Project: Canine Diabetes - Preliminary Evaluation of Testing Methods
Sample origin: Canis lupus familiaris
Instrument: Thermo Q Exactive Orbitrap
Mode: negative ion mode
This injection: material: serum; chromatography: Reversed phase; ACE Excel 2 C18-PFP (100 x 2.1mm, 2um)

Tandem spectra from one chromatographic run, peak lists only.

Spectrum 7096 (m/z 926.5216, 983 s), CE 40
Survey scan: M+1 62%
Mass | 116.9286 | 99.9259
relative abundance | 1.000 | 0.072

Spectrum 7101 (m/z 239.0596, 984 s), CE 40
Mass | 223.0290 | 149.0096 | 115.9205 | 93.0013 | 92.0836 | 91.0215 | 74.9902
relative abundance | 1.000 | 0.093 | 0.030 | 0.120 | 0.047 | 0.156 | 0.120

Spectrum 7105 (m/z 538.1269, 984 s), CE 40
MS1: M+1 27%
Mass | 527.5040 | 313.7339 | 263.5587 | 99.9258 | 85.8210 | 71.6813 | 68.5616 | 62.4757 | 60.6077
relative abundance | 0.555 | 0.524 | 0.469 | 1.000 | 0.460 | 0.423 | 0.470 | 0.455 | 0.467

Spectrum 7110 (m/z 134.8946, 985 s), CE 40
Mass | 134.8946 | 99.9257
relative abundance | 1.000 | 0.075

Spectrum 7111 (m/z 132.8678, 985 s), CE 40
Mass | 132.8680 | 106.0413 | 91.0301 | 65.0139
relative abundance | 1.000 | 0.008 | 0.010 | 0.017

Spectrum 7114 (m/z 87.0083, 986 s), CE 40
Mass | 87.0085 | 76.0418 | 72.0803 | 70.8873 | 68.9074 | 62.9318 | 61.0472 | 60.9189 | 60.0910 | 58.9114
relative abundance | 1.000 | 0.151 | 0.135 | 0.138 | 0.132 | 0.162 | 0.164 | 0.129 | 0.128 | 0.166

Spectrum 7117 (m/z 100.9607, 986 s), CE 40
Mass | 100.9608 | 83.9304
relative abundance | 1.000 | 0.056

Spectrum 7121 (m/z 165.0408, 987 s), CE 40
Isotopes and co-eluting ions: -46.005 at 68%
Mass | 165.0407 | 149.0097 | 93.0010 | 92.0849 | 91.0218 | 82.0410 | 74.9899 | 66.0092
relative abundance | 0.146 | 1.000 | 0.067 | 0.137 | 0.071 | 0.033 | 0.073 | 0.073

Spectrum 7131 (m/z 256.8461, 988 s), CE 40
Mass | 116.9286 | 99.9257
relative abundance | 1.000 | 0.098

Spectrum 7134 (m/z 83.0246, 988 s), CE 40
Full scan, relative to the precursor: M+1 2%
Mass | 83.0247 | 68.0010 | 66.9584
relative abundance | 1.000 | 0.022 | 0.007

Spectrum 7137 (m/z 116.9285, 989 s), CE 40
Mass | 116.9286 | 99.9258
relative abundance | 1.000 | 0.364

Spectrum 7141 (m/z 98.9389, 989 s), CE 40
Mass | 98.9389 | 65.9393
relative abundance | 1.000 | 0.020

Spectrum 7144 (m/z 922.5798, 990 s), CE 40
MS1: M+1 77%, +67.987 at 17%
Mass | 653.6895 | 591.3253 | 284.2972 | 281.3368 | 232.9237 | 116.9286 | 112.9856 | 92.0881 | 92.0816 | 69.9270
relative abundance | 0.078 | 0.085 | 0.077 | 0.072 | 0.064 | 0.992 | 1.000 | 0.186 | 0.542 | 0.063

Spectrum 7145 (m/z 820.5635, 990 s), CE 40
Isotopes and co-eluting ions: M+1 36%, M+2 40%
Mass | 770.5775 | 484.8026 | 285.8402 | 283.2652 | 279.2333 | 147.9928 | 141.1754 | 135.1128 | 120.9314 | 116.9286 | 104.0759
relative abundance | 0.141 | 0.110 | 0.097 | 0.360 | 1.000 | 0.088 | 0.088 | 0.092 | 0.082 | 0.106 | 0.088

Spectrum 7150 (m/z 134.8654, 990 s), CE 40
Mass | 134.8657 | 99.9257 | 92.0845
relative abundance | 1.000 | 0.143 | 0.010

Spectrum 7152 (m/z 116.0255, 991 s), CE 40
Mass | 99.9258
relative abundance | 1.000

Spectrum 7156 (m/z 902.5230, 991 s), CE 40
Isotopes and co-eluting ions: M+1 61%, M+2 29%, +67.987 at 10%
Mass | 116.9286 | 99.9261
relative abundance | 1.000 | 0.064

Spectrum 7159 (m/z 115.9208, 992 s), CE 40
Mass | 99.9258 | 97.9311
relative abundance | 1.000 | 0.085

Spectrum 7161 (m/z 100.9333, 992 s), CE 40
Mass | 100.9334 | 83.9306
relative abundance | 1.000 | 0.014

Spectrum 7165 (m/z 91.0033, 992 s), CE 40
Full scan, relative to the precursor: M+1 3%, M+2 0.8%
Mass | 65.0141 | 64.0185 | 51.0335
relative abundance | 1.000 | 0.435 | 0.419

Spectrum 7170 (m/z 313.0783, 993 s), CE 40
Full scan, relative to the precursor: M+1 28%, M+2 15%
Mass | 252.2233 | 231.9860 | 111.0434 | 93.0010 | 91.0218 | 74.9901 | 59.9669
relative abundance | 0.032 | 0.030 | 0.032 | 0.516 | 1.000 | 0.517 | 0.031

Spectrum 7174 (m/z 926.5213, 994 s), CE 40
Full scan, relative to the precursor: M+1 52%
Mass | 116.9286 | 99.9258
relative abundance | 1.000 | 0.078

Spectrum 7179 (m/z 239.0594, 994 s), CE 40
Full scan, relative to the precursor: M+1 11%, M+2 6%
Mass | 223.0292 | 149.0096 | 96.9599 | 93.0013 | 92.0840 | 91.0218 | 74.9903
relative abundance | 1.000 | 0.107 | 0.041 | 0.116 | 0.039 | 0.174 | 0.185

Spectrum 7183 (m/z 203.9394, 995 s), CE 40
Mass | 203.9391 | 106.0409
relative abundance | 0.130 | 1.000

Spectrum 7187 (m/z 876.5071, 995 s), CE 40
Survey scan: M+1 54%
Mass | 865.5513 | 413.9453 | 411.1251 | 116.9286 | 99.9259
relative abundance | 0.039 | 0.036 | 0.037 | 1.000 | 0.048

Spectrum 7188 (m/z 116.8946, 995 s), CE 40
Mass | 99.9258
relative abundance | 1.000

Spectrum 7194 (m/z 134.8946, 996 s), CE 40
Mass | 134.8946 | 99.9257
relative abundance | 1.000 | 0.070

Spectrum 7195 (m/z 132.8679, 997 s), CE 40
Mass | 132.8680 | 106.0409 | 91.0304 | 65.0140
relative abundance | 1.000 | 0.009 | 0.007 | 0.017

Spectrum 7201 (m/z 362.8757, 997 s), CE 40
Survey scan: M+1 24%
Mass | 342.2133 | 168.2240 | 138.3504 | 99.9258 | 59.8862 | 51.0844
relative abundance | 0.811 | 0.835 | 0.835 | 1.000 | 0.740 | 0.744

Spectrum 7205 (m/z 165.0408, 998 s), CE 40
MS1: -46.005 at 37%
Mass | 165.0407 | 149.0098 | 93.0013 | 92.0836 | 74.9902 | 66.0093
relative abundance | 0.105 | 1.000 | 0.094 | 0.040 | 0.109 | 0.055

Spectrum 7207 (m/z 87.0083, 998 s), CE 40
Mass | 87.0085 | 68.9548 | 60.9732 | 56.9181
relative abundance | 1.000 | 0.196 | 0.182 | 0.178

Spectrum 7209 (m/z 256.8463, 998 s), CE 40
Mass | 116.9285 | 99.9256
relative abundance | 1.000 | 0.077

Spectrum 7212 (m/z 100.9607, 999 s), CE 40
Mass | 100.9608 | 83.9304
relative abundance | 1.000 | 0.044

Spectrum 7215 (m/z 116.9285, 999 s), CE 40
Mass | 116.9286 | 100.9260 | 99.9258
relative abundance | 1.000 | 0.013 | 0.333

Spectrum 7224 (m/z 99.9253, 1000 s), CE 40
Mass | 99.9258 | 97.9314
relative abundance | 1.000 | 0.083

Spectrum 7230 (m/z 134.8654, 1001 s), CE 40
Mass | 134.8657 | 99.9258
relative abundance | 1.000 | 0.146

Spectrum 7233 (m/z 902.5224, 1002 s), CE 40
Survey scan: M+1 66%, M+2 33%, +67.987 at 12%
Mass | 116.9285 | 99.9259
relative abundance | 1.000 | 0.057

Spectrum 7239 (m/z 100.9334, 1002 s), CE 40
Mass | 100.9334 | 83.9304
relative abundance | 1.000 | 0.014

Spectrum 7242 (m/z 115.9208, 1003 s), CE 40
Mass | 99.9258 | 97.9311
relative abundance | 1.000 | 0.084

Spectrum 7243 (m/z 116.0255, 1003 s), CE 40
Mass | 99.9257
relative abundance | 1.000

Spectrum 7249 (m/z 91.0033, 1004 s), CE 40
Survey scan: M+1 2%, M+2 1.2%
Mass | 76.9331 | 68.9672 | 65.0141
relative abundance | 0.597 | 0.497 | 1.000

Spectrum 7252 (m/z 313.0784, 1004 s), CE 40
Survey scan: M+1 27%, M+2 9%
Mass | 93.0013 | 91.0218 | 74.9903
relative abundance | 0.412 | 1.000 | 0.361

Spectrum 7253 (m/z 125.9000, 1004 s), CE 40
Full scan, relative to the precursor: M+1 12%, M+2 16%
Mass | 125.9001 | 118.6840 | 92.0838 | 66.7327
relative abundance | 0.828 | 0.083 | 1.000 | 0.092

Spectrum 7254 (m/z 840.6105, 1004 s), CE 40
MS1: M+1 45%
Mass | 303.2332 | 301.0670 | 249.2697 | 78.9588 | 66.9086 | 59.9464
relative abundance | 1.000 | 0.782 | 0.765 | 0.996 | 0.708 | 0.679

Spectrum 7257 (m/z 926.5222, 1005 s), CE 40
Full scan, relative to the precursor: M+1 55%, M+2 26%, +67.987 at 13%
Mass | 116.9286 | 99.9258 | 92.0845
relative abundance | 1.000 | 0.079 | 0.030

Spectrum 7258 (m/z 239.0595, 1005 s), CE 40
Mass | 223.0290 | 149.0096 | 93.0013 | 91.0215 | 74.9902
relative abundance | 1.000 | 0.107 | 0.168 | 0.131 | 0.124

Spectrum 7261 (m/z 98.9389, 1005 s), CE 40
Mass | 98.9389 | 78.9652 | 78.9585
relative abundance | 1.000 | 0.028 | 0.019

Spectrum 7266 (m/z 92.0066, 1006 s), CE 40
Mass | 65.0139
relative abundance | 1.000

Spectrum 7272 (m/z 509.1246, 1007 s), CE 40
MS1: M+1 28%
Mass | 509.1281 | 387.8198 | 343.2565 | 325.0338 | 216.1626 | 177.9049 | 145.8628 | 102.9690 | 100.9335 | 99.9256 | 92.0828
relative abundance | 1.000 | 0.409 | 0.414 | 0.459 | 0.443 | 0.482 | 0.406 | 0.397 | 0.590 | 0.912 | 0.514

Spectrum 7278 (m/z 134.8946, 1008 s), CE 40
Mass | 134.8946 | 99.9257
relative abundance | 1.000 | 0.081

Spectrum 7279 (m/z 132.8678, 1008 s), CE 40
Mass | 132.8680 | 97.9311
relative abundance | 1.000 | 0.005

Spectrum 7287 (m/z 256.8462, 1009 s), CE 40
Mass | 116.9287 | 99.9257
relative abundance | 1.000 | 0.082

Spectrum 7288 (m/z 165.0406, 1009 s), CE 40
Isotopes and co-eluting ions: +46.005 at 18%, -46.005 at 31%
Mass | 165.0407 | 149.0097 | 123.0954 | 121.0297 | 96.9694 | 93.0010 | 92.0831 | 91.0218 | 74.9905 | 66.0092
relative abundance | 0.050 | 1.000 | 0.030 | 0.041 | 0.047 | 0.064 | 0.064 | 0.062 | 0.051 | 0.051

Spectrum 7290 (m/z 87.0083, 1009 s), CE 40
Mass | 87.0083 | 63.5433 | 60.3722 | 55.8278 | 51.6845 | 51.3798
relative abundance | 1.000 | 0.147 | 0.133 | 0.136 | 0.122 | 0.162

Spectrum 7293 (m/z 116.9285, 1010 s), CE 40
Mass | 116.9285 | 100.9260 | 99.9258
relative abundance | 1.000 | 0.011 | 0.350

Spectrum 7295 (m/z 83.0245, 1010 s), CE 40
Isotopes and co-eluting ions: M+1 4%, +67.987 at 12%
Mass | 83.0246 | 68.0008
relative abundance | 1.000 | 0.015

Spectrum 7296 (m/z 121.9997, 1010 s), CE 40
Mass | 92.0874 | 92.0810 | 76.9693 | 61.9877
relative abundance | 0.935 | 1.000 | 0.151 | 0.852

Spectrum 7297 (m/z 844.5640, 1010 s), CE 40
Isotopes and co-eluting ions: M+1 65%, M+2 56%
Mass | 794.5594 | 620.8489 | 574.0899 | 549.4091 | 546.5388 | 509.5174 | 303.2314 | 283.2651 | 168.0423 | 89.0154 | 78.9587
relative abundance | 0.337 | 0.217 | 0.199 | 0.218 | 0.198 | 0.212 | 1.000 | 0.283 | 0.189 | 0.187 | 0.748

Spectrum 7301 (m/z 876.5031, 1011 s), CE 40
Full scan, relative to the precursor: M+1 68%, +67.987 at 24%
Mass | 697.1144 | 117.9289 | 116.9287 | 92.0837
relative abundance | 0.044 | 0.044 | 1.000 | 0.045

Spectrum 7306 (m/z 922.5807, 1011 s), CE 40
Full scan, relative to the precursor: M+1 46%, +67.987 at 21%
Mass | 658.8394 | 617.2664 | 614.7184 | 609.0343 | 431.7389 | 225.8018 | 116.9286 | 112.9858 | 99.9258 | 96.9097 | 92.0856
relative abundance | 0.042 | 0.041 | 0.047 | 0.043 | 0.042 | 0.034 | 1.000 | 0.470 | 0.041 | 0.035 | 0.067

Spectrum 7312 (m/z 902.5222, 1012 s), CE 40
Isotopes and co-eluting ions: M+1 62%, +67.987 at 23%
Mass | 116.9286 | 99.9257
relative abundance | 1.000 | 0.076

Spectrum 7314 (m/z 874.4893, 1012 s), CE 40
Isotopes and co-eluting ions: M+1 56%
Mass | 154.0790 | 116.9285 | 99.9259 | 92.0881 | 92.0818
relative abundance | 0.038 | 1.000 | 0.046 | 0.087 | 0.239

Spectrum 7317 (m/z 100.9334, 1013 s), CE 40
Mass | 100.9334 | 92.0840 | 83.9306
relative abundance | 1.000 | 0.024 | 0.013

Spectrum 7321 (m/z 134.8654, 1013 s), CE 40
Mass | 134.8657 | 99.9257
relative abundance | 1.000 | 0.137

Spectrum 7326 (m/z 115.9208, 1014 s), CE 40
Mass | 99.9257 | 97.9311 | 89.0141
relative abundance | 1.000 | 0.078 | 0.033

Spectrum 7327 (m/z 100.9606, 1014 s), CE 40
Mass | 100.9608 | 83.9304
relative abundance | 1.000 | 0.050

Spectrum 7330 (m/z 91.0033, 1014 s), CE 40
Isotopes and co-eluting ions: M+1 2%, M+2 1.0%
Mass | 65.0139
relative abundance | 1.000

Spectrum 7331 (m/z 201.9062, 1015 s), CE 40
Mass | 116.9285 | 100.9261 | 99.9258 | 66.0886
relative abundance | 1.000 | 0.076 | 0.312 | 0.068

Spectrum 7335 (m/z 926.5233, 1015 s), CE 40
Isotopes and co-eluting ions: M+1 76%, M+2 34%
Mass | 116.9286 | 99.9258
relative abundance | 1.000 | 0.057

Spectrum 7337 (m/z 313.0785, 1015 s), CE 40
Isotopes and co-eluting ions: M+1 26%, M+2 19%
Mass | 93.0011 | 91.0218 | 74.9901
relative abundance | 0.413 | 1.000 | 0.488

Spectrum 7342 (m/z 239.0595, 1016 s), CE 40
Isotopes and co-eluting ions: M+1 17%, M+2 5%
Mass | 223.0291 | 149.0096 | 96.9596 | 93.0011 | 92.0857 | 91.0219 | 74.9902
relative abundance | 1.000 | 0.089 | 0.032 | 0.144 | 0.036 | 0.138 | 0.182

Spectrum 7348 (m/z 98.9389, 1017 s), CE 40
Mass | 98.9390 | 78.9588 | 71.0133
relative abundance | 1.000 | 0.019 | 0.023

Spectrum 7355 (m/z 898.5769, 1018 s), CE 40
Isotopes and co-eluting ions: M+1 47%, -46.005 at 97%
Mass | 743.4391 | 407.7139 | 197.8401 | 132.0155 | 116.9285 | 112.9857 | 99.9258 | 93.9006 | 92.0828
relative abundance | 0.085 | 0.067 | 0.065 | 0.065 | 1.000 | 0.896 | 0.074 | 0.059 | 0.068

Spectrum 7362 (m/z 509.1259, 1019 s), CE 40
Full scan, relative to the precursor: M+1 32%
Mass | 509.1193 | 408.7552 | 403.3380 | 177.9382 | 177.9045 | 111.9775 | 100.9334 | 99.9258 | 92.0837 | 75.9631 | 66.0967
relative abundance | 0.420 | 0.316 | 0.252 | 0.207 | 0.245 | 0.220 | 0.260 | 1.000 | 0.238 | 0.180 | 0.229

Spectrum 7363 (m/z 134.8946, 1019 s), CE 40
Mass | 134.8946 | 99.9257
relative abundance | 1.000 | 0.084

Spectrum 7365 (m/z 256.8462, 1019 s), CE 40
Mass | 116.9286 | 99.9257
relative abundance | 1.000 | 0.082

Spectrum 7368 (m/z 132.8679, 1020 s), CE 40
Mass | 132.8679 | 92.0853
relative abundance | 1.000 | 0.006

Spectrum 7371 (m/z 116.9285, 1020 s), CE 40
Mass | 116.9286 | 99.9255
relative abundance | 1.000 | 0.335

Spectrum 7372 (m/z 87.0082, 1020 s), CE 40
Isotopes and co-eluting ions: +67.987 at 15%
Mass | 87.0084
relative abundance | 1.000

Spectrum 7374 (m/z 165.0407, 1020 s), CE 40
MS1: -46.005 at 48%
Mass | 165.0410 | 149.0096 | 121.0303 | 116.9280 | 93.0013 | 92.0833 | 91.0218 | 74.9904 | 66.0094
relative abundance | 0.133 | 1.000 | 0.037 | 0.034 | 0.129 | 0.076 | 0.032 | 0.045 | 0.052

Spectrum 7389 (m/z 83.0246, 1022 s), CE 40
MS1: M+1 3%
Mass | 83.0247 | 68.0011
relative abundance | 1.000 | 0.043

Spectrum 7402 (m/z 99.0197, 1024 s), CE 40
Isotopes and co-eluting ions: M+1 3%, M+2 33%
Mass | 99.0198 | 74.0033 | 69.0086
relative abundance | 1.000 | 0.010 | 0.016

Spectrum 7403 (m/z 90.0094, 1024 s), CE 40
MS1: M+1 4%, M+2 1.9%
Mass | 90.0094 | 62.0030
relative abundance | 1.000 | 0.037

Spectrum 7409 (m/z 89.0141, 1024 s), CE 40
Mass | 89.0142 | 62.0030
relative abundance | 1.000 | 0.154

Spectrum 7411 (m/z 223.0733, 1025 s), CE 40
Mass | 196.0638 | 169.0396 | 168.0201 | 150.0102 | 141.0219 | 140.0256 | 127.9900 | 115.0303 | 90.0097 | 89.0143 | 71.0655 | 66.0092 | 65.0139 | 51.9119
relative abundance | 0.379 | 0.301 | 0.332 | 0.247 | 0.307 | 0.395 | 0.311 | 0.238 | 1.000 | 0.456 | 0.235 | 0.425 | 0.568 | 0.222

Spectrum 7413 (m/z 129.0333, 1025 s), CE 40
Mass | 129.0334 | 114.0097 | 103.0300 | 103.0175 | 102.0222 | 102.0099 | 101.0150 | 90.0096 | 89.0141 | 76.0061 | 74.0030 | 65.0139 | 64.0060 | 50.0028
relative abundance | 1.000 | 0.031 | 0.047 | 0.182 | 0.774 | 0.210 | 0.058 | 0.136 | 0.365 | 0.072 | 0.119 | 0.196 | 0.109 | 0.059

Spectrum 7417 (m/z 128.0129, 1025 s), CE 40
Mass | 128.0132 | 112.0072 | 102.0221 | 102.0099 | 101.0149 | 100.0064 | 90.0097 | 89.0143 | 88.0066 | 83.9540 | 76.0062 | 74.0031 | 64.0061 | 50.0028
relative abundance | 1.000 | 0.010 | 0.072 | 0.090 | 0.188 | 0.173 | 0.013 | 0.021 | 0.016 | 0.042 | 0.107 | 0.240 | 0.034 | 0.096

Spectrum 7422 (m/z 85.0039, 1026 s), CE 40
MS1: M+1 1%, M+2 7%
Mass | 85.0039 | 62.9349 | 57.9928
relative abundance | 1.000 | 0.007 | 0.071

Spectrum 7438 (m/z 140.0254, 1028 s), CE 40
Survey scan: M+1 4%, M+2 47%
Mass | 140.0257 | 114.0100 | 113.0147 | 99.9423 | 98.0359 | 90.0098 | 89.0141 | 88.0061 | 86.0031 | 65.0139 | 64.0062
relative abundance | 1.000 | 0.344 | 0.714 | 0.028 | 0.028 | 0.030 | 0.398 | 0.039 | 0.027 | 0.096 | 0.132

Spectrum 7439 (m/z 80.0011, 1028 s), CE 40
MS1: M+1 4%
Mass | 80.0012 | 78.0171 | 77.0140 | 65.0094 | 64.0061 | 50.0027
relative abundance | 1.000 | 0.018 | 0.116 | 0.019 | 0.501 | 0.021

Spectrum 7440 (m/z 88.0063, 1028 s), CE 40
Mass | 88.0064 | 65.9979 | 62.0031
relative abundance | 1.000 | 0.011 | 0.038
